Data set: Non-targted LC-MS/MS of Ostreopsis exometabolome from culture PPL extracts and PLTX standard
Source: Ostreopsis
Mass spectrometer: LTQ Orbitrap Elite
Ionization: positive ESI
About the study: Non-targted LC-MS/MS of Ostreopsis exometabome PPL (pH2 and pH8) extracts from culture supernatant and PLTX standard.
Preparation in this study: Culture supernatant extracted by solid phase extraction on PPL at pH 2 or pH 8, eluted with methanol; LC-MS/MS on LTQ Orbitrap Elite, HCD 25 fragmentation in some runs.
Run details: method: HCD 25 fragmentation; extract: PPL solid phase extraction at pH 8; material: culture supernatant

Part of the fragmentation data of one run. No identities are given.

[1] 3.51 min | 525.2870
m/z | 525.287
int | 100

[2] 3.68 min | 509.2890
m/z | 429.274 | 447.285 | 448.288 | 465.295 | 466.298 | 467.302
int | 3 | 19 | 5 | 100 | 27 | 4

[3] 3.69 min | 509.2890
m/z | 447.288 | 451.252 | 465.296 | 466.299 | 467.301 | 509.291
int | 6 | 40 | 100 | 30 | 4 | 40

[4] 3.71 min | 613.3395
m/z | 569.316 | 613.339
int | 1 | 100

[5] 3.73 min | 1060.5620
m/z | 79.054 | 81.033 | 81.070 | 91.054 | 93.070 | 95.049 | 105.070 | 107.049 | 107.085 | 109.065 | 119.085 | 121.065 | 125.059 | 131.085 | 135.080 | 137.059 | 145.101 | 147.080 | 147.117 | 149.096 | 151.075 | 161.096 | 163.075 | 256.190 | 282.206 | 312.217 | 338.231 | 1060.560
int | 47 | 69 | 44 | 66 | 100 | 72 | 62 | 49 | 45 | 45 | 50 | 77 | 49 | 51 | 47 | 53 | 44 | 42 | 57 | 43 | 57 | 42 | 37 | 51 | 54 | 45 | 40 | 58

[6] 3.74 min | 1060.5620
m/z | 436.268 | 454.278 | 524.321 | 540.354 | 686.360 | 916.509 | 934.526 | 935.512 | 952.537 | 953.535 | 970.547 | 971.553 | 972.534 | 988.559 | 989.553 | 990.531 | 1006.562 | 1007.563 | 1008.540 | 1012.538 | 1013.541 | 1024.566 | 1025.564 | 1026.552 | 1042.549 | 1043.553 | 1044.551 | 1045.555
int | 6 | 13 | 6 | 6 | 8 | 8 | 10 | 6 | 14 | 9 | 17 | 12 | 5 | 28 | 20 | 8 | 46 | 29 | 14 | 6 | 6 | 72 | 46 | 22 | 100 | 65 | 59 | 15

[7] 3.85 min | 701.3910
m/z | 701.391
int | 100

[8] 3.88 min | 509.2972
m/z | 451.251 | 452.254 | 494.327 | 509.293
int | 4 | 1 | 1 | 100

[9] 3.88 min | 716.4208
m/z | 503.259 | 521.272 | 539.285 | 556.312 | 557.296 | 573.322 | 574.320 | 575.305 | 576.306 | 591.331 | 592.333 | 609.341 | 627.354 | 644.376 | 645.363 | 646.367 | 657.365 | 658.371 | 662.388 | 663.377 | 664.372 | 680.403 | 681.395 | 696.362 | 697.340 | 697.433 | 698.414 | 699.409
int | 4 | 7 | 6 | 3 | 8 | 3 | 6 | 9 | 4 | 5 | 4 | 6 | 8 | 4 | 10 | 4 | 100 | 7 | 8 | 10 | 4 | 13 | 9 | 4 | 4 | 5 | 37 | 25

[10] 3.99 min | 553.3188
m/z | 553.318
int | 100

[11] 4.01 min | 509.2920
m/z | 393.209 | 465.265 | 509.292
int | 1 | 1 | 100

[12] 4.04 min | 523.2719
m/z | 461.221 | 465.266 | 466.270 | 523.266
int | 26 | 100 | 22 | 15

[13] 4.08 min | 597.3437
m/z | 597.345
int | 100

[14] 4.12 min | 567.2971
m/z | 89.059 | 104.107 | 133.086 | 244.154 | 509.291 | 567.298
int | 1 | 1 | 1 | 1 | 1 | 100

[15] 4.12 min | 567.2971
m/z | 509.292 | 510.295 | 567.296
int | 100 | 5 | 48

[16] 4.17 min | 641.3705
m/z | 624.336 | 641.370
int | 1 | 100

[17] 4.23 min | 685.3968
m/z | 685.397
int | 100

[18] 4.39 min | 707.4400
m/z | 221.137 | 231.158 | 239.149 | 265.164 | 275.184 | 283.174 | 319.210 | 327.200 | 337.221 | 371.228 | 381.247 | 425.273 | 469.300 | 470.303 | 487.311 | 513.326 | 514.329 | 531.337 | 557.353 | 558.354 | 575.361 | 601.379 | 619.388 | 620.392 | 663.414 | 664.419 | 691.413 | 692.409
int | 24 | 24 | 20 | 19 | 27 | 44 | 18 | 45 | 36 | 34 | 46 | 56 | 55 | 18 | 22 | 57 | 18 | 18 | 39 | 22 | 24 | 29 | 100 | 39 | 87 | 42 | 73 | 24

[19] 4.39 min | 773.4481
m/z | 773.448
int | 100

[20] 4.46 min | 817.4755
m/z | 817.475
int | 100

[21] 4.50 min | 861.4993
m/z | 89.059 | 104.107 | 133.086 | 243.086 | 464.264 | 861.501
int | 2 | 1 | 2 | 1 | 1 | 100

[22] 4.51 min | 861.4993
m/z | 861.502
int | 100

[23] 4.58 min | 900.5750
m/z | 729.422 | 853.500 | 854.505 | 855.541 | 861.507 | 862.508 | 863.508 | 864.507 | 865.520 | 881.479 | 882.485 | 883.551
int | 12 | 6 | 12 | 23 | 5 | 18 | 19 | 31 | 11 | 9 | 5 | 100

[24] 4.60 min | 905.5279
m/z | 905.528
int | 100

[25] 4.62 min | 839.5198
m/z | 283.174 | 327.199 | 363.235 | 425.277 | 469.301 | 513.330 | 514.329 | 557.352 | 575.361 | 601.376 | 602.378 | 619.389 | 645.404 | 707.445 | 751.468 | 752.470 | 779.462 | 795.500 | 796.495 | 797.404 | 804.430 | 805.479 | 806.481 | 822.445 | 823.489 | 824.493 | 825.493
int | 4 | 4 | 3 | 3 | 5 | 6 | 3 | 7 | 3 | 6 | 3 | 3 | 5 | 4 | 8 | 4 | 6 | 8 | 5 | 10 | 5 | 33 | 13 | 6 | 100 | 45 | 6

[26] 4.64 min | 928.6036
m/z | 469.301 | 513.326 | 557.352 | 601.379 | 645.407 | 795.491 | 839.520 | 840.522 | 883.545 | 884.548 | 885.556 | 886.563 | 887.474
int | 3 | 3 | 4 | 5 | 3 | 6 | 8 | 6 | 100 | 61 | 23 | 5 | 5

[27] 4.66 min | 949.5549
m/z | 949.554
int | 100

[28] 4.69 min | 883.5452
m/z | 420.236 | 436.227 | 464.262 | 480.259 | 641.364 | 685.392 | 707.432 | 711.411 | 819.454 | 825.418 | 829.440 | 837.470 | 838.463 | 839.413 | 845.471 | 846.460 | 847.453 | 848.453 | 855.451 | 856.461 | 863.442 | 864.455 | 865.463 | 866.460 | 881.451
int | 8 | 5 | 6 | 10 | 7 | 6 | 4 | 6 | 6 | 5 | 6 | 37 | 6 | 6 | 4 | 5 | 45 | 4 | 6 | 4 | 5 | 9 | 100 | 11 | 5

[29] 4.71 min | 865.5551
m/z | 302.211 | 420.237 | 421.240 | 464.263 | 465.267 | 865.555
int | 5 | 100 | 16 | 90 | 21 | 48

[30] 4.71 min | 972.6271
m/z | 309.190 | 415.251 | 469.298 | 513.324 | 557.356 | 601.378 | 645.405 | 663.415 | 689.432 | 839.519 | 840.528 | 861.502 | 862.509 | 883.545 | 884.547 | 927.572 | 928.575 | 929.589 | 930.597 | 931.504 | 955.543 | 956.504
int | 3 | 3 | 3 | 4 | 4 | 6 | 5 | 3 | 5 | 5 | 3 | 12 | 3 | 9 | 5 | 100 | 63 | 24 | 7 | 13 | 3 | 5

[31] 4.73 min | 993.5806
m/z | 993.580
int | 100

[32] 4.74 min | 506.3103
m/z | 89.059 | 110.096 | 133.086 | 416.316 | 434.326 | 435.329 | 436.332 | 487.316 | 506.311
int | 3 | 6 | 3 | 9 | 100 | 28 | 3 | 6 | 38

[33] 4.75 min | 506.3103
m/z | 416.316 | 434.326 | 435.329 | 487.316 | 488.320
int | 10 | 100 | 29 | 5 | 4

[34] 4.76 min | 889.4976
m/z | 755.440 | 773.448 | 774.452 | 799.464 | 817.475 | 818.477 | 831.457 | 845.466 | 887.482 | 889.496
int | 1 | 2 | 1 | 1 | 22 | 1 | 1 | 1 | 5 | 100

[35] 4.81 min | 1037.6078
m/z | 1037.607
int | 100

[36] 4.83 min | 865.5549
m/z | 302.211 | 420.238 | 421.241 | 464.264 | 465.267 | 466.269 | 865.557
int | 3 | 60 | 14 | 66 | 19 | 3 | 100

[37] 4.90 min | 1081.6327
m/z | 907.533 | 1021.572 | 1035.588 | 1036.593 | 1037.583 | 1061.562 | 1062.535 | 1063.590 | 1064.561 | 1079.599 | 1081.631
int | 1 | 1 | 2 | 1 | 1 | 1 | 1 | 1 | 1 | 2 | 100

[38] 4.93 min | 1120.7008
m/z | 299.219 | 433.754 | 687.507 | 803.476 | 813.461 | 851.038 | 949.550 | 953.579 | 985.804 | 990.385 | 1102.597 | 1103.683
int | 4 | 3 | 4 | 4 | 4 | 4 | 11 | 4 | 4 | 4 | 4 | 100

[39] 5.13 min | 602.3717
m/z | 246.221 | 264.232 | 359.202 | 377.214 | 526.387 | 541.329 | 545.292 | 555.298 | 556.298 | 557.303 | 559.306 | 559.343 | 565.297 | 567.413 | 583.224 | 583.307 | 583.407 | 584.299 | 584.417 | 585.334 | 585.424 | 600.301
int | 11 | 16 | 4 | 9 | 4 | 7 | 72 | 9 | 7 | 5 | 5 | 5 | 5 | 3 | 5 | 19 | 35 | 6 | 16 | 100 | 48 | 5

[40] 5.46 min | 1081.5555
m/z | 81.033 | 89.059 | 95.049 | 109.065 | 119.085 | 121.065 | 121.101 | 123.080 | 133.065 | 133.086 | 135.080 | 137.059 | 145.101 | 147.080 | 149.096 | 151.075 | 157.101 | 159.080 | 161.096 | 163.111 | 173.096 | 175.111 | 185.095 | 187.111 | 189.091 | 203.107 | 215.106 | 217.122
int | 65 | 43 | 100 | 48 | 68 | 51 | 40 | 42 | 47 | 62 | 47 | 51 | 52 | 55 | 61 | 44 | 38 | 43 | 77 | 38 | 44 | 42 | 38 | 51 | 39 | 44 | 40 | 39

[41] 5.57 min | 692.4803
m/z | 221.138 | 237.170 | 265.162 | 281.196 | 283.175 | 309.190 | 310.191 | 327.200 | 328.204 | 367.232 | 368.235 | 385.243 | 410.064 | 425.273 | 426.276 | 483.315 | 585.326 | 633.310 | 649.335 | 650.348 | 657.341 | 659.359 | 674.412 | 675.332 | 675.446 | 676.461 | 677.462
int | 15 | 5 | 7 | 6 | 3 | 40 | 7 | 15 | 5 | 100 | 27 | 8 | 3 | 18 | 7 | 5 | 4 | 4 | 8 | 3 | 5 | 3 | 8 | 11 | 39 | 28 | 8

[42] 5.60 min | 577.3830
m/z | 461.336 | 539.347 | 540.350 | 541.362 | 557.357 | 558.361 | 559.372
int | 6 | 16 | 8 | 7 | 100 | 40 | 71

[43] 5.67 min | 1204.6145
m/z | 322.733 | 598.518 | 637.400 | 673.960 | 715.940 | 809.250 | 861.496 | 905.536 | 906.516 | 990.229 | 1013.292 | 1088.633 | 1099.909 | 1106.644 | 1124.650 | 1145.628 | 1146.630 | 1147.619 | 1158.634 | 1159.685 | 1160.659 | 1168.644 | 1169.671 | 1184.646 | 1185.666 | 1186.664 | 1187.668 | 1202.656
int | 3 | 3 | 3 | 3 | 3 | 3 | 6 | 16 | 5 | 4 | 3 | 18 | 4 | 35 | 36 | 100 | 45 | 15 | 15 | 42 | 11 | 8 | 7 | 7 | 71 | 39 | 18 | 4

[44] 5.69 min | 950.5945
m/z | 871.527 | 891.473 | 892.475 | 893.468 | 897.540 | 905.528 | 915.550 | 916.553 | 917.559 | 931.501 | 932.506 | 933.532 | 935.502
int | 5 | 31 | 15 | 7 | 8 | 6 | 100 | 65 | 14 | 21 | 11 | 7 | 11

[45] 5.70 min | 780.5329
m/z | 203.771 | 233.774 | 281.690 | 290.920 | 303.338 | 381.914 | 455.280 | 521.997 | 535.304 | 553.316 | 568.781 | 579.335 | 580.335 | 590.867 | 597.343 | 723.396 | 729.197 | 735.414 | 736.407 | 737.412 | 761.410 | 762.427 | 778.412
int | 21 | 21 | 20 | 21 | 19 | 21 | 54 | 22 | 53 | 44 | 21 | 83 | 34 | 22 | 39 | 70 | 24 | 100 | 43 | 82 | 47 | 38 | 35

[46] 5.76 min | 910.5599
m/z | 597.344 | 641.369 | 642.374 | 667.386 | 685.397 | 686.400 | 711.410 | 729.424 | 805.472 | 823.431 | 849.489 | 850.472 | 851.459 | 852.456 | 853.474 | 854.477 | 864.500 | 865.461 | 866.468 | 867.468 | 875.499 | 890.470 | 891.493 | 892.504 | 893.525 | 894.534 | 895.536 | 908.491
int | 5 | 4 | 4 | 16 | 25 | 6 | 7 | 4 | 6 | 4 | 7 | 11 | 18 | 7 | 48 | 5 | 10 | 16 | 9 | 25 | 8 | 7 | 14 | 10 | 100 | 45 | 5 | 39

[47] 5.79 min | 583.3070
m/z | 199.096 | 243.120 | 271.153 | 331.172 | 347.167 | 375.199 | 469.240 | 563.397 | 565.305 | 566.306 | 567.310 | 581.380 | 583.308
int | 1 | 1 | 1 | 1 | 1 | 1 | 2 | 1 | 1 | 1 | 1 | 3 | 100

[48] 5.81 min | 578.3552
m/z | 461.337 | 519.314 | 535.287 | 544.319 | 559.307 | 561.389
int | 18 | 19 | 6 | 20 | 9 | 100

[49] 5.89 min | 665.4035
m/z | 555.313 | 601.320 | 607.366 | 631.368 | 647.393 | 665.409
int | 33 | 54 | 54 | 34 | 43 | 100

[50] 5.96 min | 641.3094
m/z | 583.308 | 623.301 | 624.437 | 641.310
int | 100 | 17 | 7 | 72

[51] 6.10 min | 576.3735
m/z | 231.138 | 275.164 | 277.180 | 293.174 | 319.190 | 337.200 | 363.216 | 381.226 | 407.242 | 425.253 | 469.278 | 513.305 | 514.308 | 531.316 | 557.332 | 558.336 | 559.342
int | 7 | 11 | 6 | 4 | 10 | 5 | 11 | 4 | 4 | 7 | 7 | 100 | 32 | 6 | 20 | 24 | 6
